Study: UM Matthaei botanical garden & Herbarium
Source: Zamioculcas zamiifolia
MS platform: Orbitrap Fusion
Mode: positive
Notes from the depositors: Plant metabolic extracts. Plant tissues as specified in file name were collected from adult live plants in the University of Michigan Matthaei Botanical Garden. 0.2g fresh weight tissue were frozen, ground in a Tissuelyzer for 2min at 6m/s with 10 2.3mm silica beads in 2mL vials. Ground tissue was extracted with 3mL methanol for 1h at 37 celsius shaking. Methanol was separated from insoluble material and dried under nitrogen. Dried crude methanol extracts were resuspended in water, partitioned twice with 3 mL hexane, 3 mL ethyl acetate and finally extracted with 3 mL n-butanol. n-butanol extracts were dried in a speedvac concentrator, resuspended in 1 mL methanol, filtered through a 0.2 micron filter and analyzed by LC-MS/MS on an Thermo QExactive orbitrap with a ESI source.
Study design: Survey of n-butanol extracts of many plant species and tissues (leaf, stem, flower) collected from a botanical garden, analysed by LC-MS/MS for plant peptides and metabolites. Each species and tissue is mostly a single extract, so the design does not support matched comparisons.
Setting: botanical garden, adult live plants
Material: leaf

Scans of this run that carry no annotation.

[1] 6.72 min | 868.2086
BEGIN PEAKS
87.961, 33
102.951, 33
135.044, 43
139.039, 100
163.039, 669
181.050, 120
293.044, 145
294.053, 240
311.055, 67
312.062, 281
339.050, 45
455.076, 212
473.085, 226
491.097, 626
492.105, 1000
653.128, 474
704.343, 45
END PEAKS

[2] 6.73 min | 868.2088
BEGIN PEAKS
93.865, 38
135.045, 79
139.039, 122
163.039, 549
180.043, 40
181.049, 251
194.153, 44
242.096, 47
280.103, 39
293.045, 305
294.052, 510
295.061, 96
311.055, 178
312.063, 521
368.712, 48
455.077, 424
460.677, 49
473.086, 282
491.098, 729
492.107, 1000
653.127, 675
END PEAKS

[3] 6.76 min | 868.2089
BEGIN PEAKS
79.956, 46
139.039, 105
163.039, 475
181.049, 162
233.949, 40
293.044, 182
294.053, 328
295.060, 61
311.054, 151
312.063, 410
421.404, 51
455.075, 222
473.088, 285
491.097, 659
492.105, 1000
653.129, 612
END PEAKS

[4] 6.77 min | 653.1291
BEGIN PEAKS
61.051, 27
139.140, 31
145.188, 34
163.039, 356
180.042, 96
187.867, 29
293.043, 62
294.053, 193
295.061, 122
311.055, 301
312.063, 1000
455.079, 55
473.087, 92
491.097, 421
492.105, 568
569.083, 41
605.244, 40
END PEAKS

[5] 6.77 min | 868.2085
BEGIN PEAKS
72.993, 38
85.949, 48
104.897, 49
135.044, 59
139.039, 61
158.876, 50
163.039, 732
169.158, 54
181.049, 164
254.853, 58
273.706, 53
293.044, 180
294.053, 281
312.063, 467
330.071, 71
455.075, 276
473.087, 231
491.098, 568
492.106, 1000
653.127, 420
661.311, 73
818.533, 63
END PEAKS

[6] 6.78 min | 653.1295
BEGIN PEAKS
83.105, 30
138.937, 33
145.028, 57
163.039, 1000
165.086, 37
208.139, 33
247.035, 37
293.045, 103
294.053, 228
295.060, 86
311.055, 106
312.063, 505
336.819, 96
336.882, 40
336.973, 40
491.098, 149
492.106, 347
548.467, 40
624.687, 38
END PEAKS

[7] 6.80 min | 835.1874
BEGIN PEAKS
145.028, 25
163.039, 1000
238.113, 26
262.224, 39
284.070, 28
293.044, 138
294.053, 162
311.056, 44
312.065, 90
313.273, 186
314.278, 112
329.067, 32
330.074, 121
335.258, 119
336.263, 89
473.091, 36
475.105, 105
476.114, 74
491.098, 149
492.105, 137
540.299, 32
562.280, 31
573.492, 30
574.493, 83
575.500, 32
637.137, 28
638.145, 32
747.094, 33
END PEAKS

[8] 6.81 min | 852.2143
BEGIN PEAKS
123.044, 22
163.039, 1000
165.055, 26
181.049, 23
293.044, 91
294.052, 150
311.055, 53
312.063, 137
330.074, 64
455.076, 44
473.087, 132
475.102, 125
476.110, 446
491.098, 57
492.107, 91
637.130, 58
END PEAKS

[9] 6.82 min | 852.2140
BEGIN PEAKS
135.044, 25
139.039, 28
147.044, 30
163.039, 447
165.055, 34
181.050, 63
293.044, 65
294.052, 160
311.055, 40
312.063, 261
330.075, 23
455.076, 75
473.087, 274
475.102, 120
476.110, 1000
491.097, 53
492.105, 71
637.134, 159
653.126, 44
END PEAKS

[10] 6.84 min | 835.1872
BEGIN PEAKS
123.044, 25
135.044, 32
163.039, 1000
261.221, 107
266.308, 41
268.075, 50
293.044, 179
294.051, 206
312.063, 228
313.273, 379
314.277, 176
330.073, 92
335.259, 274
336.262, 78
347.341, 50
383.437, 43
473.088, 135
475.104, 147
476.110, 416
491.096, 216
492.105, 145
573.488, 80
574.494, 172
637.135, 95
719.967, 51
747.144, 76
END PEAKS

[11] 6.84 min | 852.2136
BEGIN PEAKS
139.039, 31
147.044, 31
163.039, 156
165.055, 27
181.050, 62
293.044, 47
294.052, 131
311.055, 41
312.063, 231
455.076, 85
473.087, 310
475.103, 93
476.110, 1000
491.098, 26
492.105, 66
637.134, 176
653.129, 28
END PEAKS

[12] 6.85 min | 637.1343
BEGIN PEAKS
163.040, 51
164.047, 47
191.035, 22
283.060, 21
293.046, 58
294.052, 173
295.062, 43
311.055, 125
312.063, 768
455.077, 57
473.085, 73
475.102, 145
476.110, 1000
END PEAKS
